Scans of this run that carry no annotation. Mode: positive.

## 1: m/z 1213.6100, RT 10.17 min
{"msms": {"1213.5989": 100, "623.3051": 7, "713.3305": 6, "913.4500": 6, "595.2690": 5, "713.4337": 5, "169.0860": 5, "709.3382": 5, "714.3512": 5, "823.4037": 5, "814.4084": 5, "509.2283": 5, "617.3430": 4, "610.3008": 4}}

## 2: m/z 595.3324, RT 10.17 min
{"msms": {"595.3301": 100, "551.3064": 15, "593.4108": 15, "593.4779": 15, "592.3547": 14, "593.3320": 13, "299.1964": 13, "209.1320": 12, "331.2245": 12, "200.1549": 12, "550.3080": 12, "147.1178": 12, "524.3126": 12, "493.2627": 11}}

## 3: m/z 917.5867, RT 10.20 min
{"msms": {"915.6138": 100, "917.5801": 66, "579.2600": 35, "580.2665": 32, "607.2564": 23, "639.2810": 20, "503.2409": 17, "516.3231": 16, "886.5567": 14, "606.2489": 13, "565.2489": 13, "640.2891": 13, "885.5544": 13, "521.2542": 12}}

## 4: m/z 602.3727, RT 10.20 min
{"msms": {"602.3671": 100, "246.1475": 17, "201.1263": 15, "599.4229": 15, "274.1488": 13, "228.1416": 13, "508.3633": 13, "147.1204": 13, "149.0942": 13, "133.0998": 10, "430.2106": 10, "200.1449": 10, "157.1045": 10, "205.1605": 9}}

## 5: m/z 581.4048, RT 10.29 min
{"msms": {"581.3981": 100, "109.1011": 34, "145.1005": 25, "121.1002": 24, "185.1335": 18, "133.0991": 17, "169.1014": 17, "159.1165": 17, "355.2403": 16, "183.1138": 15, "137.0967": 15, "157.1007": 15, "209.1321": 15, "411.2697": 15}}

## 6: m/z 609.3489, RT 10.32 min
{"msms": {"609.3422": 100, "591.3297": 40, "565.3165": 31, "216.1430": 15, "592.3389": 14, "607.4222": 12, "607.2903": 11, "161.0921": 11, "537.3275": 10, "567.3438": 9, "329.2819": 9, "593.3206": 8, "535.2578": 8, "607.3533": 8}}

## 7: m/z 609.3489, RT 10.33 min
{"msms": {"609.3431": 100, "591.3318": 46, "565.3166": 32, "607.2852": 18, "566.3199": 15, "592.3329": 14, "593.3458": 10, "537.3228": 9, "538.3239": 8, "562.2777": 8, "567.3190": 7, "607.3830": 7, "518.2270": 7, "329.2843": 7}}

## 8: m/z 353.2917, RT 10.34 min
{"msms": {"353.2877": 100, "351.2707": 80, "135.1216": 17, "107.0855": 12, "245.2224": 10, "149.1324": 10, "109.0725": 7, "177.1753": 7, "331.3061": 6, "163.1486": 5, "303.3110": 5, "313.2926": 5}}

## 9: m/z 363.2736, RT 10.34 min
{"msms": {"363.2725": 100, "361.2564": 49, "135.1139": 24, "247.2322": 19, "151.1486": 17, "347.3300": 17, "313.2847": 15, "205.1060": 13, "193.1986": 13, "265.2515": 12, "229.2048": 12, "315.2983": 11, "119.0846": 11, "107.0832": 9}}

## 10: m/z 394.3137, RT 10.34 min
{"msms": {"394.3122": 100, "351.2661": 23, "173.0848": 23, "226.1230": 14, "198.0948": 12, "149.0258": 10, "199.0982": 9, "352.2769": 9, "341.2523": 8, "392.3017": 7, "189.0911": 7, "277.1363": 7, "249.1833": 7, "212.1045": 7}}

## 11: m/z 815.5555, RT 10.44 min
{"msms": {"815.5437": 100, "353.2820": 19, "455.3004": 18, "798.5356": 18, "792.5980": 17, "813.6686": 17, "797.5326": 16, "563.4562": 16, "811.5102": 16, "559.7001": 14, "119.0878": 14, "381.3016": 12, "771.5175": 12, "459.3759": 12}}

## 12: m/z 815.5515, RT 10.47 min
{"msms": {"815.5485": 100, "184.0736": 34, "461.3860": 15, "465.3342": 15, "455.2778": 14, "813.5571": 14, "813.4787": 13, "145.0700": 12, "776.5461": 12, "199.1551": 12, "447.3363": 12, "798.5519": 12, "459.3456": 11, "802.6555": 11}}

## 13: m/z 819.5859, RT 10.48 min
{"msms": {"819.5762": 100, "816.5481": 6, "815.5375": 6, "776.5374": 3, "567.3006": 3, "563.4536": 2, "817.5264": 2, "461.2901": 2, "349.2970": 2, "379.2805": 2, "311.2962": 2, "468.2788": 2, "817.4836": 2, "376.8804": 2}}

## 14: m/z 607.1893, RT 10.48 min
{"msms": {"607.1841": 100, "465.1518": 26, "491.1376": 20, "463.1412": 19, "579.1882": 18, "551.2022": 14, "493.1338": 14, "436.1188": 14, "464.1523": 12, "605.3954": 12, "581.1772": 11, "580.1904": 10, "466.1307": 9, "605.4523": 8}}

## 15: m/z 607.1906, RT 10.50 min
{"msms": {"607.1827": 100, "463.1409": 55, "465.1479": 37, "491.1365": 33, "579.1918": 32, "436.1136": 25, "580.1902": 18, "581.1866": 18, "464.1420": 17, "551.1957": 17, "550.1491": 16, "437.1058": 14, "493.1392": 14, "450.1354": 14}}

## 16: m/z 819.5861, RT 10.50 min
{"msms": {"819.5762": 100, "815.5417": 6, "817.5577": 6, "816.5482": 5, "817.5092": 5, "469.3008": 3, "568.2978": 3, "355.3031": 3, "341.2867": 2, "798.5296": 2, "473.3492": 2, "549.2855": 2, "567.2851": 2, "447.3235": 2}}

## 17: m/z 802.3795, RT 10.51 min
{"msms": {"802.3729": 100, "246.0761": 11, "217.0728": 11, "197.1218": 8, "423.2850": 7, "207.1188": 7, "179.0890": 7, "185.0774": 6, "389.2759": 6, "799.5145": 6, "188.0611": 5, "231.0846": 5, "421.3015": 5, "363.2636": 5}}

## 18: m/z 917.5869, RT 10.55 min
{"msms": {"917.5801": 100, "579.2582": 40, "639.2812": 37, "607.2527": 20, "552.2706": 19, "580.2598": 18, "565.2479": 17, "640.2855": 13, "581.2612": 12, "566.2476": 11, "606.2488": 11, "503.2401": 10, "885.5479": 9, "481.2505": 9}}

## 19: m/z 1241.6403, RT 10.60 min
{"msms": {"1241.6310": 100, "823.4117": 8, "723.3548": 6, "637.3190": 6, "1123.5596": 5, "423.2050": 5, "541.2678": 4, "523.2504": 4, "923.4662": 4, "169.0873": 4, "623.3018": 4, "609.2831": 4, "537.2617": 4, "1023.5116": 4}}

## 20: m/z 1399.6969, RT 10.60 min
{"msms": {"1399.6864": 100, "695.2031": 7, "909.5249": 7, "623.2892": 7, "819.5770": 6, "169.0833": 6, "1009.4971": 6, "813.4075": 4, "999.4873": 4}}

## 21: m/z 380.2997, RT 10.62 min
{"msms": {"380.2966": 100, "189.1645": 19, "378.2882": 16, "107.0872": 14, "177.1630": 14, "377.2882": 14, "123.1169": 9, "295.2356": 9, "163.1462": 8, "183.1163": 7, "173.1211": 6, "187.1485": 6, "262.2672": 6, "204.1843": 6}}

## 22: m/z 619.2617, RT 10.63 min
{"msms": {"619.2526": 100, "545.2550": 56, "573.2505": 29, "546.2600": 27, "605.2888": 27, "320.1490": 25, "617.5413": 25, "486.2014": 24, "617.4185": 24, "499.2040": 23, "617.2432": 23, "530.2399": 22, "560.2350": 21, "535.2592": 20}}

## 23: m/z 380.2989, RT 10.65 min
{"msms": {"380.2951": 100, "177.1633": 23, "189.1633": 13, "377.2801": 9, "121.1021": 6, "175.1527": 6, "123.1180": 6, "295.2458": 5, "363.3257": 5, "378.2833": 5, "146.1001": 5, "164.1558": 5, "215.1825": 5, "178.1659": 4}}

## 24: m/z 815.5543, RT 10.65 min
{"msms": {"815.5444": 100, "797.5358": 22, "798.5309": 15, "451.3074": 13, "441.2783": 13, "182.0984": 11, "184.0682": 11, "603.1685": 10, "567.2953": 10, "627.4738": 10, "775.5521": 9, "401.2875": 8, "463.3708": 8, "757.5165": 8}}

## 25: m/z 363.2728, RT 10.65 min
{"msms": {"363.2680": 100, "159.1183": 37, "147.1172": 28, "259.2467": 26, "149.0216": 25, "361.2401": 20, "135.0764": 18, "163.0551": 17, "304.0093": 17, "131.0857": 17, "360.2500": 17, "199.0645": 17, "109.1028": 16, "177.0711": 15}}

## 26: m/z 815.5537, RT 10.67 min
{"msms": {"815.5464": 100, "507.2888": 12, "461.3777": 11, "197.0800": 10, "568.2999": 10, "353.2444": 9, "813.5146": 9, "471.3568": 9, "401.3854": 9, "566.2777": 9, "227.1709": 8, "257.1327": 8, "813.4540": 8, "461.1492": 8}}

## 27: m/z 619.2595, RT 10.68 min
{"msms": {"545.2552": 100, "605.2694": 46, "619.2523": 33, "573.2491": 31, "617.4255": 20, "535.2686": 19, "503.2336": 17, "546.2581": 15, "459.2175": 14, "476.2233": 13, "320.1513": 13, "448.2307": 11, "485.2399": 11, "407.2169": 11}}

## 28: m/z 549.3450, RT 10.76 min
{"msms": {"549.3415": 100, "225.0712": 22, "207.0636": 16, "377.1947": 15, "185.0798": 12, "187.0802": 11, "547.4866": 11, "167.0682": 11, "193.0936": 11, "205.0840": 10, "378.2006": 10, "161.0601": 10, "197.0831": 10, "151.0740": 10}}

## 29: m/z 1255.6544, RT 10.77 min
{"msms": {"1255.6399": 100, "641.3118": 11, "820.5722": 8, "837.4272": 8, "838.4317": 8, "1137.5548": 6, "819.5637": 6, "737.4010": 6, "541.2854": 6, "738.3724": 6, "938.4702": 5, "638.3142": 5, "737.3629": 5, "537.2670": 5}}

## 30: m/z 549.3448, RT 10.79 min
{"msms": {"549.3417": 100, "207.0673": 21, "225.0754": 16, "179.0705": 14, "161.0566": 14, "489.3108": 12, "437.2161": 10, "197.0845": 9, "263.1422": 8, "185.0818": 8, "187.0782": 7, "438.2203": 7, "251.0965": 7, "377.1877": 7}}

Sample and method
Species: Cyanobacteria
Acquired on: maXis
Preparation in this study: Crude extracts of field-collected cyanobacteria analysed by LC-MS/MS on a Bruker maXis instrument.
Sample: material: field-collected marine cyanobacteria crude extract; method: maXis LC-MS/MS
Dataset: Marine Cyanobacteria of Panamanian and Red Sea Origin
